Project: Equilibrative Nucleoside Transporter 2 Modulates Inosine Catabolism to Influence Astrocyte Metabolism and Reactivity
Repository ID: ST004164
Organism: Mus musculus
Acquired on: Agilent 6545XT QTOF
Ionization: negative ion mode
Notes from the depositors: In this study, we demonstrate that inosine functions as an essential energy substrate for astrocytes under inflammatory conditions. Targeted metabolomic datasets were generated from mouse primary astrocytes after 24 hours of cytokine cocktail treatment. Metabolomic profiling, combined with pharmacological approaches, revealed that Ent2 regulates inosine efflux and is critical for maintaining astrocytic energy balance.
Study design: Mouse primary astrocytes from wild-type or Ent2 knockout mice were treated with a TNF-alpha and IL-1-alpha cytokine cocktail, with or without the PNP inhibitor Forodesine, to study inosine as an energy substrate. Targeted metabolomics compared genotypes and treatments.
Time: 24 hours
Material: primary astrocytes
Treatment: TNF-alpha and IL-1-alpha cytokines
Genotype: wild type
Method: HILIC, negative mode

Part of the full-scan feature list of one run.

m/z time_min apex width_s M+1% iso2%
100.9 0.13 4.4e3 5 - -
83.0 0.13 7.9e2 5 - -
98.9 0.14 1.5e4 4 - -
99.0 0.33 4.2e2 20 - -
695.3 0.81 5.0e2 2 - -
239.1 0.81 8.6e2 3 - -
220.9 0.82 6.4e3 1 - -
222.9 0.82 4.0e3 2 - -
165.0 0.82 1.2e3 2 - -
374.2 0.82 1.1e3 2 - -
91.0 0.82 8.0e2 2 - -
293.2 0.82 5.7e2 3 - -
389.3 0.83 8.0e3 2 17 -
59.0 0.83 6.7e3 3 - -
265.1 0.84 1.4e3 3 - -
473.2 0.84 4.2e2 2 - -
102.0 0.86 4.5e2 6 - -
449.9 0.88 1.1e3 4 - -
453.9 0.88 6.6e2 3 - -
568.9 0.88 3.8e2 3 - -
215.9 0.89 5.0e3 5 - -
217.9 0.89 3.5e3 5 - -
198.9 0.89 2.6e3 4 - -
200.9 0.89 1.6e3 4 - -
451.9 0.89 1.5e3 4 - -
219.9 0.89 4.9e2 4 - -
255.2 0.91 5.1e3 2 - -
199.2 0.91 1.9e3 2 - -
322.8 0.91 1.1e3 3 - -
320.8 0.91 1.1e3 4 - -
338.8 0.92 6.5e2 10 - -
201.0 0.94 5.0e2 9 - -
336.8 0.95 7.6e2 11 - -
173.0 0.96 4.3e2 7 - -
217.0 0.96 7.2e2 7 - -
119.0 0.97 6.9e2 16 - -
69.0 1.08 1.1e4 8 - -
215.9 1.20 3.2e3 5 - -
217.9 1.20 1.9e3 5 - -
198.9 1.20 1.5e3 6 - -
